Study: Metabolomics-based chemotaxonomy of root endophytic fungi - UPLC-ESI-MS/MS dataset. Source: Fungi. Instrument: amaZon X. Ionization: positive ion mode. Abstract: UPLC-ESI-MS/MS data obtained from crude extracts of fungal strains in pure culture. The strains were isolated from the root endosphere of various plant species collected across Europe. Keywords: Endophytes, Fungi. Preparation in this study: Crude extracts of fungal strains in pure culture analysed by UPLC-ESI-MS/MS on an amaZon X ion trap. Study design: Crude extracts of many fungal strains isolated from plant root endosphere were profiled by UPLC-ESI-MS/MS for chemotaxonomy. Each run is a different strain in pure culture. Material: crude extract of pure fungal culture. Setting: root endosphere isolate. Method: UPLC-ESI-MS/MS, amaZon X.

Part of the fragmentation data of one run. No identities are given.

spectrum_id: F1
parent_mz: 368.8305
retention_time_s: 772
m/z  Relative
176.999  75
237.072  56
239.147  45
241.102  84
255.084  53
271.147  53
287.897  93
295.368  54
304.179  47
307.119  53
308.991  54
324.260  69
326.178  62
339.803  55
344.840  40
349.259  100
349.928  54
351.182  45
$$$$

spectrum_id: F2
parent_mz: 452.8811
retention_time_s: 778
m/z  Relative
279.166  9
295.162  34
309.163  95
310.377  11
311.155  19
313.376  34
325.195  51
408.265  10
410.255  24
411.197  100
413.231  94
431.280  9
431.481  12
432.115  23
433.324  29
434.081  11
435.033  9
435.327  9
$$$$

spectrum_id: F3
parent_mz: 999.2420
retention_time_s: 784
m/z  Relative
744.536  6
800.561  7
857.626  17
858.609  8
884.689  5
885.627  6
913.644  7
914.602  4
970.723  100
971.659  52
972.660  13
980.684  5
$$$$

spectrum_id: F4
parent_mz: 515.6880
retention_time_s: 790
m/z  Relative
395.302  100
396.347  19
411.280  5
435.321  28
436.271  6
$$$$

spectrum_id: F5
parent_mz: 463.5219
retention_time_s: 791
m/z  Relative
151.110  16
249.124  16
295.100  16
337.133  37
353.087  19
355.204  100
356.324  33
391.168  19
395.230  15
403.255  22
407.170  21
409.137  22
418.361  30
419.230  18
445.037  27
445.323  55
446.297  46
447.255  51
$$$$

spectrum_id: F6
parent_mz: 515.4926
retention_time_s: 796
m/z  Relative
347.285  5
391.293  4
395.305  100
396.285  20
435.255  23
436.297  6
$$$$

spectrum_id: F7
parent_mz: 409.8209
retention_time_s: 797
m/z  Relative
172.200  14
183.026  14
190.187  13
265.160  27
267.234  36
269.096  20
285.182  20
295.156  34
296.171  54
297.129  18
309.188  12
325.238  13
366.233  13
373.183  21
381.209  24
391.302  100
392.325  29
393.315  14
$$$$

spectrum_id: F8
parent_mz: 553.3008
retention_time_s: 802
m/z  Relative
367.232  30
413.348  39
425.227  26
442.267  100
452.423  50
473.268  44
491.268  79
492.266  33
507.329  30
508.297  25
517.299  31
518.321  33
533.171  43
534.365  51
535.236  65
536.353  35
537.399  52
551.329  28
$$$$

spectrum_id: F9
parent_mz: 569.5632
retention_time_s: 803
m/z  Relative
287.139  14
353.254  5
371.192  7
458.317  4
465.339  4
489.280  5
491.238  100
507.231  4
509.292  7
522.312  6
527.374  6
535.377  4
549.335  10
550.151  4
550.431  11
551.345  18
552.338  17
553.360  9
$$$$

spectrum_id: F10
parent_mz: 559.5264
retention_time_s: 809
m/z  Relative
239.037  4
439.344  100
440.328  27
455.365  6
471.299  5
479.340  25
480.345  7
539.389  6
540.205  6
541.155  6
541.391  6
542.294  5
557.347  13
$$$$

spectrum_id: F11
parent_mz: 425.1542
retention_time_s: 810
m/z  Relative
201.169  9
219.188  17
231.130  15
245.183  12
267.131  15
269.178  34
301.210  9
309.199  70
311.238  70
312.237  10
313.175  13
365.190  13
369.267  9
379.304  31
405.306  43
406.181  9
407.289  100
408.293  22
$$$$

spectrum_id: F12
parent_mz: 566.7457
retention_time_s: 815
m/z  Relative
341.316  81
342.272  15
385.771  7
386.275  5
387.263  100
387.764  46
388.236  57
388.736  21
389.261  8
433.273  4
507.264  8
508.261  5
$$$$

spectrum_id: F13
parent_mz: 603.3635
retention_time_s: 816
m/z  Relative
483.348  100
484.349  26
523.343  23
524.375  7
$$$$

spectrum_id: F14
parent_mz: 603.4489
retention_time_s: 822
m/z  Relative
483.331  100
484.361  22
485.370  7
523.357  21
525.412  4
$$$$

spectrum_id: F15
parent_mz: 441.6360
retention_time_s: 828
m/z  Relative
171.128  11
176.116  10
177.101  12
189.121  23
191.137  17
205.251  11
215.119  19
216.157  11
233.200  11
235.070  17
285.221  23
287.138  16
409.172  45
409.320  12
410.147  11
422.334  15
423.264  100
424.224  24
$$$$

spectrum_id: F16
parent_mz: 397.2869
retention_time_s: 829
m/z  Relative
251.169  33
253.168  12
269.184  34
270.172  10
271.248  11
283.197  10
293.188  40
294.177  12
307.273  10
308.181  10
311.198  100
312.276  21
325.169  12
363.245  38
364.310  16
367.361  10
377.320  66
378.271  29
$$$$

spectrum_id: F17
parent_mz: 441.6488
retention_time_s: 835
m/z  Relative
145.136  20
187.093  19
199.205  14
257.137  11
285.226  11
287.104  11
369.232  17
394.346  16
395.347  15
399.160  11
405.239  13
409.232  29
420.813  18
422.252  16
423.273  100
424.386  35
425.137  14
425.344  23
$$$$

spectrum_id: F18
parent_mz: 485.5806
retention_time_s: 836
m/z  Relative
255.172  37
269.173  22
295.244  23
305.147  22
329.125  30
369.195  23
375.241  24
394.422  27
405.283  31
421.301  43
439.319  53
440.407  46
441.333  36
443.196  26
445.199  100
466.431  92
467.354  78
468.406  33
$$$$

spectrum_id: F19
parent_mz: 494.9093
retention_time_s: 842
m/z  Relative
242.306  9
270.278  100
271.334  25
298.339  14
475.245  8
$$$$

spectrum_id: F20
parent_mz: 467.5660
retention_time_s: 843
m/z  Relative
229.147  16
314.130  18
321.260  18
325.107  15
335.079  19
338.186  19
368.397  20
405.224  15
420.216  41
421.318  26
426.926  19
427.231  64
429.188  17
445.346  31
448.385  100
449.400  46
450.432  22
451.230  20
$$$$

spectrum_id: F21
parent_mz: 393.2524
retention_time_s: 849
m/z  Relative
113.142  15
149.009  100
150.024  11
167.046  22
259.796  9
260.038  6
260.839  6
279.023  45
281.152  50
$$$$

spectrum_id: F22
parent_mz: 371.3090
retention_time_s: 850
m/z  Relative
111.099  44
129.050  100
130.078  5
147.045  63
240.253  4
241.024  36
259.112  90
$$$$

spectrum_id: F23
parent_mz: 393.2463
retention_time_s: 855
m/z  Relative
112.979  8
148.994  100
167.006  26
224.221  8
255.048  12
260.914  11
265.147  7
267.088  8
268.102  30
269.201  25
270.095  36
278.731  9
279.086  47
281.116  53
282.146  7
317.149  7
375.225  12
376.183  6
$$$$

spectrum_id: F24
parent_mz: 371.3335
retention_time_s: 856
m/z  Relative
111.076  16
129.045  100
145.099  11
147.044  35
195.241  7
205.238  11
240.781  13
241.145  19
247.204  7
259.130  56
313.272  9
324.390  61
325.327  15
344.241  7
351.121  14
353.207  7
354.352  10
369.422  9
$$$$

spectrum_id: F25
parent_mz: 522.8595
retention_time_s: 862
m/z  Relative
240.916  5
255.116  5
271.335  13
298.347  100
299.323  20
$$$$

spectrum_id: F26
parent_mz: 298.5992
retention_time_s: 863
m/z  Relative
127.147  36
137.082  26
141.959  18
150.147  22
156.178  29
167.148  31
186.991  26
199.053  45
200.022  30
269.191  86
274.842  100
278.097  69
279.085  58
280.993  19
283.303  19
$$$$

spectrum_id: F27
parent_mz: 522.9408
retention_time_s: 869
m/z  Relative
197.050  9
255.119  21
270.315  98
297.089  22
298.365  100
299.354  25
339.235  10
405.306  9
409.225  14
461.369  9
463.320  11
465.324  46
467.361  11
477.366  12
503.327  12
504.229  9
506.182  10
507.386  13
$$$$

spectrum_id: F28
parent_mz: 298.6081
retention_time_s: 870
m/z  Relative
145.022  31
167.021  31
178.178  82
182.997  64
185.099  52
190.115  26
197.990  37
199.118  43
208.178  30
214.053  42
219.084  60
238.085  41
239.241  35
261.084  46
268.255  40
280.060  100
281.254  66
286.803  29
$$$$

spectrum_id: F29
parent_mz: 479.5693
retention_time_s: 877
m/z  Relative
192.959  6
197.106  100
198.173  8
255.092  8
281.119  7
321.158  8
326.365  6
353.189  20
366.230  7
369.086  9
371.303  6
393.122  6
421.381  8
435.119  12
437.151  6
449.335  9
461.288  20
462.316  12
$$$$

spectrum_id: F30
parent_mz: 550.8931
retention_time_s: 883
m/z  Relative
298.340  100
299.339  23
461.322  12
491.302  5
531.263  6
$$$$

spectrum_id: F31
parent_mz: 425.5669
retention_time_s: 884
m/z  Relative
195.077  14
268.938  18
270.242  18
271.244  12
313.178  16
326.195  12
339.179  27
350.116  20
357.146  21
363.199  16
365.177  33
379.168  19
405.438  14
406.319  13
407.246  100
407.468  21
407.782  18
408.330  49
$$$$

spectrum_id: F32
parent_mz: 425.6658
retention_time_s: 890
m/z  Relative
125.836  20
215.040  19
227.209  28
239.085  38
241.084  23
269.077  16
270.194  22
311.272  15
313.366  27
365.182  100
382.303  15
405.303  24
406.434  58
407.214  42
407.413  19
408.131  81
409.115  20
409.488  16
$$$$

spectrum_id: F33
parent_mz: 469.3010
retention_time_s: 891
m/z  Relative
210.084  46
242.257  43
270.271  62
283.171  59
308.329  71
326.055  49
334.147  68
337.158  55
348.678  58
353.678  75
368.303  42
374.834  67
383.709  42
417.178  47
420.241  56
441.316  63
451.262  100
467.265  90
$$$$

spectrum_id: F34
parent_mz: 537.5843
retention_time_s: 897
m/z  Relative
197.102  19
213.113  5
255.103  100
256.112  14
497.200  8
$$$$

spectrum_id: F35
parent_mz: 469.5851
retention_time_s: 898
m/z  Relative
282.979  30
295.047  34
299.136  26
300.188  37
328.232  35
337.157  52
339.177  65
340.132  27
341.082  24
377.206  31
379.238  29
385.205  59
406.282  24
409.319  30
415.272  23
451.300  100
452.265  41
453.482  29
$$$$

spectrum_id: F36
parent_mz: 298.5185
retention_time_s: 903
m/z  Relative
118.084  31
198.062  70
200.021  15
240.145  19
245.116  94
247.022  29
263.210  100
268.273  42
268.897  45
277.742  66
278.151  49
279.110  77
280.115  60
281.116  44
$$$$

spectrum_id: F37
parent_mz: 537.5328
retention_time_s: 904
m/z  Relative
194.987  9
197.070  24
213.064  12
214.099  5
255.153  100
256.142  15
270.994  5
285.081  5
401.291  12
425.141  6
477.438  8
481.285  8
491.415  6
493.427  9
497.299  13
518.333  8
519.402  9
520.318  9
$$$$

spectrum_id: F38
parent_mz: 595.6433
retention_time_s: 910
m/z  Relative
255.125  23
256.127  5
271.124  17
313.179  100
314.166  12
$$$$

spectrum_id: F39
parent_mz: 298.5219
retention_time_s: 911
m/z  Relative
139.178  22
147.080  5
165.147  90
173.208  17
182.962  49
184.897  16
187.102  85
199.022  52
208.053  68
211.147  14
212.238  29
229.052  8
253.116  40
254.928  39
256.212  100
278.237  6
280.959  11
296.209  21
$$$$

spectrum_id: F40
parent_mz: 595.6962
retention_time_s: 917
m/z  Relative
255.119  28
271.139  22
313.147  100
314.147  16
$$$$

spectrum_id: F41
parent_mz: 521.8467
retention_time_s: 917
m/z  Relative
180.970  5
239.098  40
240.096  5
253.096  5
266.094  7
270.313  5
298.247  9
351.160  9
409.264  12
437.309  7
461.362  100
462.278  15
462.403  7
463.279  15
475.416  6
479.216  5
503.298  15
513.179  6
$$$$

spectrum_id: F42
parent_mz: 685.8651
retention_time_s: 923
m/z  Relative
279.115  34
351.178  25
405.141  18
413.272  13
420.210  20
423.210  33
441.436  50
502.422  26
515.316  100
535.490  27
557.342  18
570.973  28
574.212  25
584.373  19
598.491  47
630.397  16
639.085  17
665.447  20
$$$$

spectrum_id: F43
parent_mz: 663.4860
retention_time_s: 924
m/z  Relative
405.314  4
489.368  18
490.346  6
495.223  30
496.263  22
551.300  86
552.257  39
607.322  100
608.309  31
$$$$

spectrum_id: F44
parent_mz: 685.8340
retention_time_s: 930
m/z  Relative
255.116  47
293.179  38
371.231  59
390.240  47
391.084  35
405.241  40
424.241  44
431.397  46
432.428  59
453.491  65
459.238  91
540.335  60
559.272  52
569.527  61
598.396  100
600.209  78
629.241  78
675.584  38
$$$$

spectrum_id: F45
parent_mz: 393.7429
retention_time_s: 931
m/z  Relative
199.056  8
211.163  10
225.117  4
251.129  10
253.211  5
267.135  25
268.166  100
269.156  39
309.232  9
335.242  20
336.232  4
375.322  4
$$$$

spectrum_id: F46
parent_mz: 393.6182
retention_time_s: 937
m/z  Relative
134.149  6
199.048  11
211.131  7
213.123  4
227.097  4
251.117  9
265.178  5
267.179  24
268.162  100
269.120  33
281.120  5
309.195  7
335.281  22
375.325  7
$$$$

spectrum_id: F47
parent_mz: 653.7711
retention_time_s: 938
m/z  Relative
271.129  9
313.174  31
314.131  6
329.152  20
371.238  100
372.214  16
373.231  5
$$$$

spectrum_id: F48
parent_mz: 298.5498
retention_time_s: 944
m/z  Relative
111.146  34
133.084  64
138.990  56
171.084  38
184.931  42
185.866  66
196.083  24
199.020  25
199.245  48
200.022  95
209.991  26
212.084  40
239.178  81
252.847  100
268.209  36
269.180  54
273.837  100
279.053  32
$$$$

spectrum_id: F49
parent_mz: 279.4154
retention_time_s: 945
m/z  Relative
107.146  13
109.103  6
121.149  21
131.129  21
135.124  16
137.017  9
149.081  31
159.080  13
163.108  19
166.987  8
169.037  6
173.083  10
177.077  31
181.022  12
191.116  18
201.182  8
208.095  100
209.092  16
$$$$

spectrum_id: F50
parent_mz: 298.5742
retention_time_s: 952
m/z  Relative
149.990  10
161.959  35
165.114  6
183.070  100
185.056  32
185.958  27
204.989  8
211.147  54
237.106  8
241.084  8
245.303  23
254.250  30
265.209  21
268.208  8
270.240  6
279.148  12
280.147  20
280.990  38
$$$$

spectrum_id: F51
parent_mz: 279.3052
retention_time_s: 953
m/z  Relative
121.105  22
131.126  9
135.157  21
137.124  9
145.086  11
149.056  14
151.042  12
159.082  13
163.171  11
165.042  5
169.097  5
173.076  5
177.064  30
181.069  12
191.172  16
207.069  6
208.096  100
209.078  21
$$$$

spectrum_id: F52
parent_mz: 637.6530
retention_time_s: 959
m/z  Relative
237.102  8
253.130  6
295.147  13
297.109  11
313.101  5
355.170  66
356.188  6
380.191  9
381.237  7
519.350  17
520.362  16
535.390  5
536.366  4
537.411  4
553.278  6
577.406  100
578.413  41
579.402  12
$$$$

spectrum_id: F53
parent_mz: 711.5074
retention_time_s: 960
m/z  Relative
329.222  11
371.225  39
372.203  6
387.217  18
429.262  100
430.244  21
664.411  6
709.435  5
$$$$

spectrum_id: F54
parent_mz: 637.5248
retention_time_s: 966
m/z  Relative
295.136  14
297.120  19
313.265  11
355.201  54
375.172  14
380.166  42
381.325  11
513.273  11
519.361  14
520.349  11
553.267  45
577.388  100
578.531  27
591.413  14
601.405  18
603.392  14
619.335  14
635.453  24
$$$$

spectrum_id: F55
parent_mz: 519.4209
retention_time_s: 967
m/z  Relative
237.119  19
275.135  8
311.164  12
337.221  11
349.115  15
377.289  8
405.252  7
451.283  8
473.317  18
474.211  10
475.278  9
477.355  56
478.281  18
500.372  14
501.321  10
502.383  7
503.276  18
517.358  100
$$$$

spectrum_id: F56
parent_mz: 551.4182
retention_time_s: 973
m/z  Relative
237.206  44
253.107  32
271.190  49
287.082  27
295.172  39
296.133  27
298.302  63
299.303  27
393.132  24
425.196  40
465.213  75
509.338  100
509.491  43
510.458  55
533.289  75
534.234  31
535.220  30
549.289  30
$$$$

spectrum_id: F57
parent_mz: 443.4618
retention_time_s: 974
m/z  Relative
203.047  15
242.110  17
261.051  100
299.093  15
309.253  24
311.245  31
315.237  34
345.192  19
367.357  32
373.292  18
385.211  33
397.001  14
399.214  26
423.268  26
425.361  31
426.328  15
427.171  24
441.286  15
$$$$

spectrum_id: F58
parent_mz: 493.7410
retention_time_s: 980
m/z  Relative
269.118  13
381.256  100
382.235  20
$$$$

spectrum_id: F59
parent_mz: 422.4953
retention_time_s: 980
m/z  Relative
134.101  41
148.059  7
194.049  7
195.110  8
196.124  6
210.116  5
238.158  7
252.141  6
274.229  10
288.258  6
294.143  5
296.283  17
322.281  10
336.234  100
337.289  33
338.217  5
350.253  12
351.323  8
$$$$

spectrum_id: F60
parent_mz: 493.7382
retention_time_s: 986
m/z  Relative
269.111  14
381.219  100
382.245  20
$$$$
